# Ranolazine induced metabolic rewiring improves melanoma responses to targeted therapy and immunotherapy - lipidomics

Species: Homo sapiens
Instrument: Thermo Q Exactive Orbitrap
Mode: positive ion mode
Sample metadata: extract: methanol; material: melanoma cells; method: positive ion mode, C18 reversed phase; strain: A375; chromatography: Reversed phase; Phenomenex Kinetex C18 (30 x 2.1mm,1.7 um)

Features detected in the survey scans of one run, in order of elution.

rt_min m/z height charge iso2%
0.11 358.2222 1.3e4 - -
0.14 413.2655 1.3e4 - -
0.14 342.2277 1.2e4 - -
0.24 422.7402 3.4e5 - -
0.24 482.7617 3.2e5 - -
0.24 302.1444 3.1e5 - -
0.24 166.9343 2.9e5 - -
0.26 364.7818 3.8e5 - -
0.26 576.7631 3.8e5 - -
0.26 562.7023 3.6e5 - -
0.26 504.7434 3.6e5 - -
0.26 318.8866 3.5e5 - -
0.26 240.8598 2.9e5 - -
0.28 320.8003 3.9e5 - -
0.28 358.8216 2.8e5 - -
0.28 144.0478 2.6e5 - -
0.30 528.8534 3.9e5 - -
0.30 446.8330 3.6e5 - -
0.30 470.8949 3.5e5 - -
0.30 300.9464 3.3e5 - -
0.30 204.9675 2.5e5 - -
0.30 582.9950 2.5e5 - -
0.30 172.9798 2.4e5 - -
0.30 390.9936 2.4e5 - -
0.32 127.9200 3.6e5 - -
0.32 410.9390 2.7e5 - -
0.34 300.8627 3.3e5 - -
0.34 145.0496 3.2e5 - -
0.34 127.0391 2.8e5 - -
0.34 219.1017 2.8e5 - -
0.34 195.0805 2.3e5 - -
0.34 734.3169 2.3e5 - -
0.36 342.9783 1.4e5 - -
0.38 299.0145 2.4e5 - -
0.38 320.9958 1.8e5 - -
0.38 444.2382 1.7e5 - -
0.38 282.2038 1.6e5 - -
0.38 308.0914 1.4e5 - -
0.38 344.9845 1.3e5 - -
0.38 205.9567 1.3e5 - -
0.38 184.9951 1.2e5 - -
0.40 330.0727 2.0e5 - -
0.42 317.1153 1.0e5 - -
0.42 262.9817 1.0e5 - -
0.44 267.1206 6.5e4 - -
0.44 247.0042 6.5e4 - -
0.44 625.2380 5.6e4 - -
0.46 273.1674 1.5e5 - -
0.46 399.1912 1.1e5 - -
0.46 249.1100 5.1e4 - -
0.46 175.0343 3.9e4 - -
0.46 425.2868 3.8e4 - -
0.46 409.2198 3.7e4 - -
0.48 215.1254 1.2e5 - -
0.48 377.1158 9.5e4 - -
0.48 299.2219 8.5e4 - -
0.48 295.1520 6.9e4 - -
0.48 293.1361 6.2e4 - -
0.48 311.1467 5.3e4 - -
0.48 155.1238 5.2e4 - -
0.48 698.2560 5.1e4 - -
0.48 281.1364 4.5e4 - -
0.48 295.1157 4.5e4 - -
0.48 279.1209 3.8e4 - -
0.50 435.1688 1.6e5 1 40
0.50 335.1254 1.2e5 - -
0.50 337.1989 6.7e4 - -
0.50 351.1784 5.3e4 - -
0.50 228.9838 5.1e4 - -
0.50 425.1361 4.9e4 - -
0.50 157.0835 3.9e4 - -
0.50 181.1310 3.7e4 - -
0.50 611.1861 3.4e4 - -
0.50 313.1631 3.2e4 - -
0.52 128.1074 2.2e5 - -
0.52 369.1891 4.7e4 - -
0.52 168.1359 3.6e4 - -
0.52 180.9787 3.1e4 - -
0.52 130.0867 2.8e4 - -
0.54 147.1131 3.3e4 - -
0.54 257.2339 3.3e4 - -
0.54 289.1631 2.6e4 - -
0.56 473.2656 4.0e4 - -
0.56 170.0944 3.5e4 - -
0.56 453.1683 2.7e4 - -
0.56 230.1756 2.6e4 - -
0.59 158.1655 1.4e5 - -
0.59 188.1760 9.5e4 - -
0.59 313.2378 9.3e4 - -
0.59 1054.3530 4.7e4 - -
0.59 335.2202 2.0e4 - -
0.59 156.0790 1.8e4 - -
0.61 228.2269 2.6e4 - -
0.61 132.1024 2.2e4 - -
0.61 353.2314 1.9e4 - -
0.63 501.1318 5.0e4 - -
0.63 272.2588 3.0e4 - -
0.63 467.2630 1.7e4 - -
0.65 521.2294 2.1e5 1 -
0.65 480.2027 4.2e4 - -
0.65 371.3165 3.4e4 - -
0.65 758.2230 3.1e4 - -
0.67 249.9081 2.8e4 - -
0.67 144.1023 2.1e4 - -
0.67 212.1649 1.5e4 - -
0.69 512.0629 1.1e5 1 33
0.69 318.3009 6.9e4 - -
0.69 528.0368 3.0e4 - -
0.69 494.0729 2.9e4 - -
0.69 622.7854 1.9e4 - -
0.69 391.8492 1.6e4 - -
0.72 277.1760 1.4e5 1 -
0.72 274.2745 6.8e4 - -
0.72 489.8268 2.2e4 - -
0.72 240.9254 1.4e4 - -
0.74 227.2234 1.8e5 - -
0.74 140.0022 7.9e4 - -
0.74 369.8673 4.6e4 - -
0.74 356.0769 3.2e4 - -
0.76 642.3758 4.6e4 - -
0.76 347.8852 2.5e4 - -
0.76 398.8410 2.5e4 - -
0.76 200.9971 2.1e4 - -
0.76 452.3232 1.4e4 - -
0.78 225.0434 3.9e4 - -
0.78 358.2227 1.3e4 - -
0.80 223.0642 2.0e5 - -
0.80 224.0632 2.7e4 - -
0.80 225.0609 2.3e4 - -
0.80 504.0966 1.9e4 - -
0.80 132.1437 1.5e4 - -
0.80 286.2383 1.5e4 - -
0.82 181.0288 1.1e5 - -
0.82 272.1863 1.3e4 - -
0.85 158.0129 2.9e4 - -
0.85 186.0800 2.0e4 - -
0.85 133.1016 1.4e4 - -
0.87 165.0513 8.3e4 - -
0.87 221.1179 6.8e4 - -
0.87 329.2693 4.3e4 - -
0.87 1032.3693 3.0e4 - -
0.87 311.2587 2.7e4 - -
0.89 294.2071 6.0e4 - -
0.89 326.2332 2.9e4 - -
0.89 156.1387 2.8e4 - -
0.89 142.0353 2.0e4 - -
0.89 203.1072 2.0e4 - -
0.89 136.0219 1.6e4 - -
0.89 550.2186 1.6e4 - -
0.89 161.0663 1.5e4 - -
0.89 454.8451 1.5e4 - -
0.91 414.3332 2.0e4 - -
0.91 244.1913 1.4e4 - -
0.93 327.2537 1.3e5 1 -
0.93 241.0865 2.7e4 - -
0.95 361.2745 5.6e4 - -
0.95 304.3005 4.9e4 - -
0.95 621.3050 3.4e4 - -
0.95 230.1393 1.5e4 - -
0.97 534.2867 7.4e4 1 -
0.97 492.2394 3.0e4 - -
0.97 469.1633 2.7e4 - -
0.97 202.0929 1.5e4 - -
1.00 447.1813 3.2e5 1 -
1.00 464.2081 1.5e5 1 -
1.00 341.1392 6.9e4 - -
1.00 139.9882 2.7e4 - -
1.00 146.1179 2.5e4 - -
1.00 460.2923 2.4e4 - -
1.00 235.0972 2.1e4 - -
1.00 334.8858 2.1e4 - -
1.00 345.2643 1.9e4 - -
1.00 419.2759 1.8e4 - -
1.02 199.0017 5.8e4 - -
1.02 152.0477 3.5e4 - -
1.02 476.2871 1.7e4 - -
1.02 144.1386 1.6e4 - -
1.02 391.2446 1.5e4 - -
1.02 372.1021 1.4e4 - -
1.04 244.1399 3.3e4 - -
1.04 176.1399 3.2e4 - -
1.04 174.1129 1.6e4 - -
1.06 616.4641 5.0e4 - -
1.06 160.1336 2.0e4 - -
1.06 369.2631 1.8e4 - -
1.06 262.1655 1.6e4 - -
1.06 303.2325 1.5e4 - -
1.06 180.1387 1.5e4 - -
1.08 572.4379 7.1e4 - -
1.08 190.0503 2.8e4 - -
1.08 219.2113 2.0e4 - -
1.08 612.1857 1.8e4 - -
1.10 528.4117 8.5e4 - -
1.13 484.3855 9.6e4 - -
1.13 468.3098 7.5e4 - -
1.13 281.2117 1.4e4 - -
1.15 440.3593 1.3e5 - -
1.15 199.9995 3.9e4 - -
1.15 159.0332 2.6e4 - -
1.15 199.1809 2.5e4 - -
1.15 646.4167 2.1e4 - -
1.15 186.1857 1.6e4 - -
1.15 517.3502 1.4e4 - -
1.15 200.1650 1.4e4 - -
1.17 184.0823 1.3e5 - -
1.17 396.3329 8.4e4 - -
1.17 626.2361 2.7e4 - -
1.17 142.1230 2.3e4 - -
1.17 341.2696 2.0e4 - -
1.17 280.2642 1.9e4 - -
1.19 354.2857 1.5e5 - -
1.19 335.2798 4.3e4 - -
1.19 759.2238 2.3e4 - -
1.19 446.3117 2.0e4 - -
1.19 462.2911 1.5e4 - -
1.21 345.1854 1.3e5 1 -
1.21 417.3371 4.4e4 - -
1.21 291.2535 2.2e4 - -
1.21 700.2558 1.9e4 - -
1.23 257.2116 6.8e4 - -
1.23 297.2051 6.4e4 - -
1.23 240.2327 2.3e4 - -
1.26 494.3254 1.6e5 1 -
1.26 390.2131 2.0e4 - -
1.28 722.5060 3.9e4 - -
1.28 452.2781 3.3e4 - -
1.28 367.2471 2.9e4 - -
1.28 154.1423 1.6e4 - -
1.30 544.3410 1.3e5 - -
1.30 288.2538 8.9e4 - -
1.30 371.3278 2.4e4 - -
1.30 568.3418 2.3e4 - -
1.30 419.2632 2.0e4 - -
1.30 133.1016 1.5e4 - -
1.32 482.3262 4.0e4 - -
1.32 678.4802 3.0e4 - -
1.32 136.1125 2.1e4 - -
1.32 332.1710 1.9e4 - -
1.32 181.1591 1.8e4 - -
1.34 239.1494 5.1e4 - -
1.34 590.4276 3.6e4 - -
1.34 634.4538 3.5e4 - -
1.34 217.1956 2.0e4 - -
1.34 132.1431 2.0e4 - -
1.34 127.0758 1.9e4 - -
1.34 202.1443 1.8e4 - -
1.34 419.3160 1.8e4 - -
1.34 221.1905 1.7e4 - -
1.37 502.2940 3.2e5 1 -
1.37 526.2941 1.4e5 1 -
1.37 520.3413 1.2e5 - -
1.37 200.0599 1.1e5 - -
1.37 230.2483 1.1e5 1 -
1.37 313.1441 1.1e5 1 -
1.37 332.3319 9.6e4 1 -
1.37 397.2940 5.5e4 - -
1.37 693.3755 4.5e4 - -
1.37 235.2064 3.6e4 - -
1.37 327.0088 3.1e4 - -
1.37 234.1341 2.4e4 - -
1.37 366.2645 2.4e4 - -
1.37 192.0740 2.4e4 - -
1.37 479.3200 2.1e4 - -
1.37 177.0439 2.0e4 - -
1.37 392.2888 2.0e4 - -
1.37 281.1385 1.9e4 - -
1.37 169.1339 1.9e4 - -
1.37 310.2019 1.9e4 - -
1.37 167.1547 1.7e4 - -
1.39 373.2956 3.7e5 1 -
1.39 395.2777 2.6e5 1 -
1.39 431.3489 2.3e5 1 -
1.39 357.3008 2.2e5 1 -
1.39 466.3304 1.7e5 1 -
1.39 339.2902 1.5e5 1 -
1.39 265.2531 9.5e4 - -
1.39 267.1723 4.4e4 - -
1.39 411.2513 4.3e4 - -
1.39 318.3009 3.6e4 - -
1.39 253.2531 3.1e4 - -
1.39 247.2426 3.0e4 - -
1.39 546.4014 3.0e4 - -
1.39 375.3116 2.9e4 - -
1.39 432.2601 2.3e4 - -
1.39 132.1345 2.1e4 - -
1.39 476.3063 1.9e4 - -
1.39 210.1132 1.8e4 - -
1.39 453.2823 1.8e4 - -
1.39 420.2603 1.6e4 - -
1.41 390.3221 2.6e5 1 -
1.41 508.3412 4.9e4 - -
1.41 321.2795 2.1e4 - -
1.41 270.2514 1.9e4 - -
1.43 403.2332 7.1e4 - -
1.43 298.3475 3.9e4 - -
1.43 381.3007 3.2e4 - -
1.43 425.2161 2.4e4 - -
1.43 571.3611 2.3e4 - -
1.43 467.2630 2.2e4 - -
1.43 458.3482 2.1e4 - -
1.43 192.1387 1.8e4 - -
1.43 152.0710 1.8e4 - -
1.45 282.2797 2.4e5 - -
1.45 300.2904 1.2e5 - -
1.45 528.3094 1.2e5 1 -
1.45 491.3610 7.2e4 - -
1.45 600.4686 3.5e4 - -
1.45 432.3236 3.0e4 - -
1.45 604.3876 2.4e4 - -
1.45 260.1177 2.1e4 - -
1.45 351.2168 2.1e4 - -
1.45 150.0917 2.0e4 - -
1.45 488.3237 1.7e4 - -
1.47 599.3163 1.2e5 - -
1.47 556.4422 4.9e4 - -
1.47 281.2957 3.5e4 - -
1.47 399.3593 2.9e4 - -
1.47 210.1209 2.0e4 - -
1.47 210.1494 1.9e4 - -
1.47 462.2905 1.9e4 - -
1.47 358.2223 1.8e4 - -
1.47 309.2276 1.8e4 - -
1.47 177.0914 1.8e4 - -
1.47 386.2542 1.8e4 - -
1.47 153.0550 1.7e4 - -
1.50 315.1748 2.9e5 1 -
1.50 583.3255 2.7e5 1 -
1.50 284.3318 1.4e5 - -
1.50 512.4166 4.8e4 - -
1.50 518.3220 4.6e4 - -
1.50 246.1705 2.1e4 - -
1.50 175.1486 2.1e4 - -
1.50 200.1286 2.0e4 - -
1.52 526.3153 3.4e5 1 -
1.52 601.3365 1.5e5 - -
1.52 408.3245 1.5e5 - -
1.52 219.0909 3.5e4 - -
1.52 342.3094 3.2e4 - -
1.52 265.2168 3.1e4 - -
1.52 211.1698 3.0e4 - -
1.52 341.2695 2.7e4 - -
1.52 211.0973 2.1e4 - -
1.52 328.2571 1.9e4 - -
1.54 454.2939 1.8e5 - -
1.54 402.3587 1.1e5 - -
1.54 557.3236 8.4e4 - -
1.54 281.2479 7.7e4 - -
1.54 468.3909 5.5e4 - -
1.54 302.3061 5.4e4 - -
1.54 424.3643 4.8e4 - -
1.54 131.1184 2.8e4 - -
1.54 374.2545 2.4e4 - -
1.54 283.2273 2.2e4 - -
1.56 313.2380 1.1e5 - -
1.56 263.2374 6.4e4 - -
1.56 706.4542 5.4e4 - -
1.56 203.1133 5.2e4 - -
1.56 245.2269 2.8e4 - -
1.56 209.1905 2.1e4 - -
1.58 299.2224 2.3e5 1 -
1.58 326.3789 6.9e4 - -
1.58 327.2174 3.0e4 - -
1.58 241.1803 2.9e4 - -
1.58 658.5113 2.7e4 - -
1.60 434.3404 3.7e5 1 -
1.60 285.2067 3.1e5 - -
1.60 480.3461 2.3e5 1 -
1.60 677.3813 1.0e5 - -
1.60 301.2016 6.4e4 - -
1.60 614.4843 4.6e4 - -
1.60 258.2798 4.1e4 - -
1.60 313.2017 3.9e4 - -
1.60 271.2273 3.7e4 - -
1.60 363.3112 2.6e4 - -
1.60 181.1591 2.6e4 - -
1.60 283.1910 2.6e4 - -
1.60 193.1592 2.5e4 - -
1.60 153.1278 2.4e4 - -
1.60 185.1541 2.4e4 - -
1.60 191.1434 2.2e4 - -
1.60 249.1490 2.2e4 - -
1.63 271.1909 2.8e5 - -
1.63 427.2678 2.3e5 1 -
1.63 341.2094 1.0e5 - -
1.63 443.2411 6.9e4 - -
1.63 287.1859 6.7e4 - -
1.63 211.2061 6.3e4 - -
1.63 299.1860 5.3e4 - -
1.63 463.3387 5.1e4 - -
1.63 455.3857 4.2e4 - -
1.63 449.2869 3.5e4 - -
1.63 387.2495 3.1e4 - -
1.63 149.0601 2.9e4 - -
1.63 535.3595 2.8e4 - -
1.63 397.3330 2.7e4 - -
1.63 167.1435 2.6e4 - -
1.63 243.1234 2.6e4 - -
1.63 380.3379 2.3e4 - -
1.63 415.2809 2.3e4 - -
1.63 211.1444 2.2e4 - -
